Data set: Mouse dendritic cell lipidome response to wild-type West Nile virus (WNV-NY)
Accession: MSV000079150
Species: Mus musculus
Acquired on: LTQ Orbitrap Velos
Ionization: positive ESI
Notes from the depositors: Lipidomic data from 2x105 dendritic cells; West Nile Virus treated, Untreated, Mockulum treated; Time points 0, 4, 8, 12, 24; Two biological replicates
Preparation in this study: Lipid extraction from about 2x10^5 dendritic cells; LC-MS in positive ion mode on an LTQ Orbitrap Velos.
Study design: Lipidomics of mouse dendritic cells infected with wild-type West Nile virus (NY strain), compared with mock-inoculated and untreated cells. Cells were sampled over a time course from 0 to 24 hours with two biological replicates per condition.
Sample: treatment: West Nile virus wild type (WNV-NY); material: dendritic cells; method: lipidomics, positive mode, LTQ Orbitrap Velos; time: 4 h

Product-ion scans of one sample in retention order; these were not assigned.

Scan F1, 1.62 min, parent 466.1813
449.219 100
421.298 16
434.194 10
437.186 8
393.195 4
260.131 4
410.361 3
403.310 3
170.123 3

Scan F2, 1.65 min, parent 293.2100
293.213 100
276.207 25
275.204 5
164.117 4
163.113 3
258.196 3
170.119 2
171.124 2
123.025 1
261.153 1
165.129 1
237.115 1
248.212 1
166.133 1
205.089 1
247.208 1
109.102 1
146.106 1

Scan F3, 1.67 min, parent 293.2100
276.163 100
275.218 74
258.256 16
261.113 15
171.083 11
170.140 10
257.273 9
181.164 8
277.196 6
164.144 6
233.167 6
237.224 6
265.141 6
163.213 5
223.074 4
180.123 4
216.219 3
209.023 3

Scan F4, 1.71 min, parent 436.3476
391.257 100
229.030 26
418.312 22
419.211 18
322.897 14
404.113 11
380.259 10
229.987 9
379.243 8
381.180 7
409.241 6
405.708 4
336.946 4
401.351 4
373.180 4
378.350 3
411.012 3
324.970 3

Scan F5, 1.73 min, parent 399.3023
199.075 100
299.165 21
143.012 16
101.097 16
367.111 13
98.986 6
279.799 6
286.176 5
177.868 5
99.859 5
153.803 5
114.149 5

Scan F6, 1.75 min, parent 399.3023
299.161 100
199.007 21
367.206 10
255.222 7
311.252 5
381.253 5

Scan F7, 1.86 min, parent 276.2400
259.208 100
241.198 40
161.134 25
175.150 25
159.118 23
147.118 20
149.134 19
133.103 18
135.118 17
105.071 17
121.102 14
145.103 13
119.087 13
173.134 12
231.213 10
163.150 9
217.197 8
185.134 7

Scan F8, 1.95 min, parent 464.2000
435.174 100
229.005 95
183.044 34
417.163 26
464.204 23
379.111 22
258.032 18
194.060 17
212.070 11
165.032 11
419.180 6

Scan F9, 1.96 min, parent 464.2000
435.171 100
257.978 22
419.218 16
229.000 8
446.137 8
447.249 5
417.210 4
193.984 4
408.297 3

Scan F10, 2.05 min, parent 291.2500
273.203 100
221.154 77
259.093 44
274.221 34
255.315 16
263.200 15
151.069 15
135.051 9
245.172 8
149.112 8
207.168 8
275.274 8
247.094 7
193.169 7
133.142 6
231.203 6
248.977 6
235.233 6

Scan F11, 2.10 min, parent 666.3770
621.315 100
509.190 41
565.257 17
279.117 12
453.127 9
271.208 7
335.179 7
223.052 5
433.159 4
146.055 3
215.143 3
624.698 3
360.731 3

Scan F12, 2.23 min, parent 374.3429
329.088 100
357.189 59
356.119 47
311.212 43
342.259 32
358.089 27
336.256 19
208.917 17
273.167 17
325.216 16
319.317 14
255.174 11
195.134 11
179.200 10
338.840 10
180.026 9
252.273 9
292.264 8

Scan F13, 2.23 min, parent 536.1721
299.065 100
149.046 54
281.054 44
344.980 27
167.058 22
415.041 20
359.032 14
239.098 7
223.066 7
221.087 7
225.046 6
341.022 5
326.969 5
355.073 3

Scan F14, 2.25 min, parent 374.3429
329.216 100
357.228 65
356.187 63
358.206 48
311.309 44
293.058 27
319.236 23
273.211 22
342.226 18
325.256 17
365.149 14
330.083 14
336.336 13
263.123 12
328.174 12
172.096 11
194.167 11
339.328 10

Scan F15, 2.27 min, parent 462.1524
445.261 100
433.183 57
399.280 15
447.244 10
388.153 10
446.239 9
370.443 8
378.048 8
401.902 7
424.252 7
453.509 6
440.654 6
444.174 6
432.448 5
417.121 5
357.094 5
276.080 5
431.398 4

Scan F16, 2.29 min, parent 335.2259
317.262 100
121.029 7
149.025 6
241.052 4
318.251 4
303.111 3

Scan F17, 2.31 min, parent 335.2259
317.207 100
318.226 24
223.064 15
205.034 15
303.171 10
149.020 9
277.225 8
279.247 8
195.121 8
289.211 7
271.180 5
275.206 5
280.107 5
137.121 5
300.259 4
297.058 4
263.235 4
292.148 4

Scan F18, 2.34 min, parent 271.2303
217.145 100
253.163 70
98.977 68
231.925 60
199.135 52
153.129 51
240.234 45
105.035 37
135.119 29
168.009 27
145.101 25
221.253 24
211.147 24
139.094 22
266.129 21
261.865 20
203.900 18
152.873 17

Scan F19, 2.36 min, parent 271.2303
253.182 100
199.162 29
239.250 20
198.187 11
225.086 11
254.207 10
243.122 7
171.118 6
229.136 6
216.251 5
215.055 5
233.293 4
187.035 4
169.008 4
210.101 4
177.119 3
241.263 3
211.067 3

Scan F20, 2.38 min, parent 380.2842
363.208 100
335.222 96
362.305 85
348.183 35
349.053 21
324.171 17
370.988 17
320.255 17
336.165 16
317.214 16
352.087 14
331.272 13
326.314 13
337.313 13
307.745 13
338.197 12
334.363 12
264.186 11

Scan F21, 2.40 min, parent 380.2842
362.102 100
363.189 88
335.262 82
371.454 39
349.225 25
324.206 22
364.133 21
293.122 17
372.178 14
348.104 13
337.144 12
265.251 12
345.194 11
309.163 10
129.090 10
316.998 8
338.211 8
344.186 7

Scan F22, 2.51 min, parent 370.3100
352.158 100
353.116 43
325.264 36
307.195 26
338.183 21
355.234 17
334.267 16
326.095 13
294.139 8
211.122 8
362.367 7
314.124 7
282.323 7
310.136 7
354.095 7
329.082 6
312.243 6
280.231 6

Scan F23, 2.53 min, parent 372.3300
327.278 100
356.069 83
355.231 35
309.262 32
336.327 25
354.332 21
260.294 19
357.018 12
314.310 10
129.056 9
343.237 9
259.233 6
148.152 6
242.134 5
130.089 5
187.117 4
227.205 4
364.302 4

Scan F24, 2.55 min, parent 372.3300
356.107 100
327.191 49
309.302 44
336.387 33
354.291 31
355.260 24
259.242 18
340.139 15
314.387 13
260.213 11
300.100 7
312.279 6
326.339 6
187.172 6
341.184 5
337.250 4
233.208 4
310.255 4

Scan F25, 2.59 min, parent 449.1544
393.090 100
337.027 46
449.153 23
260.995 13

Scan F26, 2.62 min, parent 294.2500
277.219 100
294.246 46
165.129 11
259.209 5
249.224 5

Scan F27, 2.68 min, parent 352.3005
334.309 100
307.230 81
320.195 66
294.206 51
335.290 50
289.131 39
278.324 22
290.343 19
292.170 16
317.066 12
199.196 11
282.211 11
291.273 10
321.062 10
288.151 10
84.978 8
223.068 7
163.180 7

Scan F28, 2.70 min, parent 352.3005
334.313 100
335.226 57
320.356 48
307.205 44
294.152 30
292.247 19
289.261 18
347.000 17
316.918 16
311.259 14
295.221 13
197.157 12
264.182 11
278.224 11
270.703 9
333.236 9
224.162 8
293.070 8

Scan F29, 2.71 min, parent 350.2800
290.178 100
318.173 60
336.184 52
176.109 30
206.119 28
198.113 25
234.114 24
262.183 24
275.204 18
92.869 12
228.878 12
222.875 12
161.185 11
188.059 11
292.231 11
175.943 10
149.076 10
276.267 10

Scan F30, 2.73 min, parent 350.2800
290.074 100
292.206 68
332.230 25
333.175 22
318.135 13
305.136 9
278.231 8
306.714 5
290.814 5
248.250 5
294.152 5
341.749 4
288.027 3
193.182 3
287.153 3
220.171 3

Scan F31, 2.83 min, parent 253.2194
235.182 100
217.147 22
207.114 21
141.091 9
221.123 4
123.165 4
193.113 4
236.138 4
175.098 4

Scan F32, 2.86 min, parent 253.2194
235.165 100
217.136 28
207.160 26
141.104 11
127.093 7
236.071 5
151.092 5
123.137 5
193.155 5
197.121 5
225.207 4
177.064 4
155.138 4
165.065 4

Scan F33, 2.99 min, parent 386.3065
276.208 100
341.240 53
323.183 44
369.293 31
294.240 17
293.237 12
368.231 12
354.138 10
331.118 10
275.266 8
264.093 6
351.223 6
259.251 6
355.153 5
350.356 5
184.121 4
326.254 4
292.277 4

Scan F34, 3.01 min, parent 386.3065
276.178 100
323.284 36
369.230 34
341.082 21
293.214 20
368.245 20
294.352 17
354.061 7
331.186 6
351.213 5
264.224 4
275.337 4
350.264 4
259.234 3
355.124 3

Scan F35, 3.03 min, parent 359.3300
314.268 100
296.225 26
341.249 14
342.343 10
278.304 9
313.298 5
327.227 3
295.305 3

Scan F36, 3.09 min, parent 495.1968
433.159 100
387.197 72
331.134 63
465.185 61
369.187 49
409.122 46
377.096 42
495.196 33
181.028 11
313.123 10
439.133 8
179.049 5
283.113 4
321.032 3

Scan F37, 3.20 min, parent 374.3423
329.196 100
311.220 47
356.021 13
357.242 12
301.057 9
318.171 6
358.037 5
374.345 4
342.215 4
286.292 3
293.311 3
239.062 3

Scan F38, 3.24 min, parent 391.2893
279.053 100
148.949 100
113.111 48
373.307 39
261.146 25
167.018 19
374.149 18
346.153 9
382.037 7
292.322 7
359.304 5
360.158 4
198.091 4
389.190 3
347.272 3
277.115 3

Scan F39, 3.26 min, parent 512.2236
495.369 100
494.351 89
467.330 50
449.386 43
504.306 38
485.176 37
481.262 22
480.234 22
418.865 21
269.050 19
470.433 18
412.941 18
450.333 18
421.364 17
483.447 17
283.288 17
477.293 16
393.140 15

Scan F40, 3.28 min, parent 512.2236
494.310 100
495.212 84
467.324 35
503.448 30
462.267 25
477.332 24
485.848 23
416.189 20
449.271 18
413.328 13
475.982 13
496.375 13
295.261 12
406.920 12
382.426 12
255.266 11
328.120 11
427.991 9

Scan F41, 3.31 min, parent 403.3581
316.233 100
385.301 31
347.229 16
88.039 12
386.207 6
359.181 5
346.215 4
329.165 4
253.204 4
371.183 4
301.196 4
345.422 3
249.184 3
357.365 3
343.249 3

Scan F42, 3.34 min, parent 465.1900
433.158 100
331.134 94
387.197 68
377.095 41
259.016 26
213.054 21
409.121 15
369.186 14
117.011 7
447.172 7
195.044 6
321.032 5
147.022 5
229.004 5
313.122 5
181.028 4
175.016 3

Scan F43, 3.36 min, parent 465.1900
433.142 100
387.169 58
409.230 31
258.988 18
331.226 4
447.216 4
436.287 4
213.051 3

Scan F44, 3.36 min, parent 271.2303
253.161 100
98.976 82
231.923 62
167.109 59
95.087 57
182.195 35
195.947 35
213.902 33

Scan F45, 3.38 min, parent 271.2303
253.290 100
239.192 28
235.163 22
197.058 12
243.110 7
199.192 7
139.105 6
212.083 4
217.030 4
187.179 4
262.107 4
183.106 4
151.084 3
148.917 3
163.124 3

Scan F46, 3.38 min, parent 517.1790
517.178 100
455.140 14
409.179 13
487.167 4

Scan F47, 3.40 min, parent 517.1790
517.179 100
487.189 27
455.166 26
409.204 22
499.123 9
410.315 7
488.214 4
456.189 3
508.019 3
454.334 2
414.309 2
485.390 2
421.117 2
499.838 2
472.373 1
378.469 1
459.998 1
221.075 1

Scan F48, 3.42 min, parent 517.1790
409.257 100
487.247 75
455.143 72
499.287 44
456.171 28
488.241 25
410.199 15
498.405 12
500.133 10
508.942 9
473.238 7
472.524 6
495.759 5
429.247 5
458.334 4
428.439 4
506.032 4
369.363 3

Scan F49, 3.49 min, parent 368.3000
198.114 100
350.200 56
290.178 23
142.051 6
318.174 5
336.184 4

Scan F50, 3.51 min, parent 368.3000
350.174 100
198.101 43
290.103 19
351.210 14
323.322 11
336.141 9
327.112 9
368.301 7
309.247 5
181.049 4
332.233 4
141.996 4
308.171 3

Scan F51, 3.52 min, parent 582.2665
495.195 100
465.185 80
433.158 49
387.197 31
409.121 29
369.187 21
331.133 11
377.096 9
439.134 6
526.189 6

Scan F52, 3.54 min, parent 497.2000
435.164 100
333.139 95
379.101 57
389.203 53
371.192 49
332.138 38
181.028 27
331.134 27
411.127 25
378.098 23
467.191 20
369.186 14
434.162 13
315.129 12
183.032 12
433.160 12
182.031 12
377.095 12

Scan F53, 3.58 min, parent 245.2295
161.098 100
189.091 82
147.031 77
175.110 64
133.118 55
217.199 39
163.148 38
149.096 28
135.116 23
227.078 19
187.165 17
203.215 15
121.082 14
171.090 14
228.094 13
185.150 12
201.110 12
137.167 7

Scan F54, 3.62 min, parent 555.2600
497.246 100
496.273 35
547.087 14
495.364 14
537.403 8
546.107 6
499.332 4
514.976 3
491.352 3
367.191 3

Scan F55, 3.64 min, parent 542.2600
497.201 100
467.191 77
435.164 43
389.203 30
411.127 26
371.192 17
466.189 17
496.199 16
434.163 15
388.200 9
410.124 9
379.101 8
333.140 8
441.136 7
387.196 6
433.156 6
465.185 6
370.189 5

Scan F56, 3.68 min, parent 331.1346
275.133 100
175.084 78
231.153 41
252.992 38
255.017 34
313.280 28
177.056 11
276.116 8
295.225 7
227.139 6
101.091 5
314.257 5
181.092 4
203.191 4
285.240 4
286.189 3
277.105 3
233.207 3

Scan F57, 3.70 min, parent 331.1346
275.057 100
175.073 55
313.255 38
253.033 38
231.138 23
254.976 21
108.078 13
227.107 10
83.064 8
181.075 7
314.320 6
299.097 5
295.200 5
276.124 5
322.033 4
177.074 4

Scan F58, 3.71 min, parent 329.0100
98.985 100
174.994 23
176.991 10
158.156 6
252.998 3
245.114 3

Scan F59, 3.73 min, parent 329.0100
252.969 100
250.933 62
311.225 18
175.044 11
312.261 9
177.011 7
297.181 6
287.206 6
257.264 6
268.268 5
284.203 4
293.323 4
283.172 4
301.234 3

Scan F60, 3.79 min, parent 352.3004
294.223 100
335.350 44
334.277 27
307.220 23
282.263 17
289.240 15
123.082 13
320.308 12
316.275 11
309.343 10
292.872 8
277.160 8
244.194 8
342.844 7
308.112 7
322.074 7
141.123 6
314.854 6

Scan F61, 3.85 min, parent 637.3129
581.249 100
525.185 32
393.090 15
637.312 14
337.025 5
143.119 5

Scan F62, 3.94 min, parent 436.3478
391.217 100
418.191 14
419.266 14
324.986 12
322.986 8
379.211 6
380.178 6
401.370 5
229.020 4
378.117 4
397.103 4
392.019 4
403.246 4
395.057 3

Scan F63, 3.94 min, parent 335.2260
317.262 100

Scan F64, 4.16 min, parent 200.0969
182.159 100
172.207 14
112.118 11
183.194 8
164.210 8
99.026 6
153.056 6
111.102 5

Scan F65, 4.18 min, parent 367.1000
308.983 100
340.140 35
335.236 17
349.288 12
294.091 8
307.299 5
350.313 4
309.994 4
331.375 3

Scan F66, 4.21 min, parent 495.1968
433.159 100
387.197 68
465.185 62
331.134 62
369.187 44
409.122 42
377.096 39
495.196 34
181.028 11
313.123 9
439.133 8
283.112 5
179.049 4

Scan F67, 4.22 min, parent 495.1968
465.123 100
409.105 16
433.129 10
439.111 8
387.197 6
465.783 5

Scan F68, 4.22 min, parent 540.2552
495.196 100
465.185 80
433.159 53
387.197 39
409.122 31
369.187 20
331.134 16
377.096 12
439.133 10

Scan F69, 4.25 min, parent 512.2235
495.190 100
467.417 61
494.395 57
503.472 47
449.340 36
371.312 32
491.130 32
454.525 31
468.238 30
489.909 24
496.257 22
380.957 22
482.271 19
466.349 18
377.124 18
355.251 17
142.085 14
400.345 14

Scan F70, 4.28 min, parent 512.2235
494.316 100
495.243 91
503.397 89
468.526 37
496.135 36
467.205 27
477.441 26
472.759 26
449.206 17
476.106 17
453.997 16
447.354 13
329.148 12
490.861 12
422.264 11
264.251 11
257.303 9
493.321 8

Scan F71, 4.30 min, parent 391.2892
148.929 100
279.139 86
113.150 31
167.030 29
359.192 22
260.964 21
373.217 18
328.232 7
346.249 7
355.285 6
374.222 5
382.231 4
295.045 4
360.192 4
345.188 4
328.947 3
335.204 3
349.191 3

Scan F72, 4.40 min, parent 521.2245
463.252 100
504.404 55
486.388 37
503.545 31
502.853 15
513.014 12
464.213 9
487.390 5
476.356 5
477.529 4
371.304 4
474.333 4
494.024 4
457.370 3

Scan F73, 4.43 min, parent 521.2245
463.133 100
504.352 47
503.104 36
486.392 31
512.305 14
464.242 8
511.525 7
464.972 7
489.263 6
476.729 4
436.133 4
369.196 4
447.213 4

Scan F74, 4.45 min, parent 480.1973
463.145 100
451.208 51
424.242 32
464.210 7
369.329 6
433.280 5
407.121 4
425.282 3
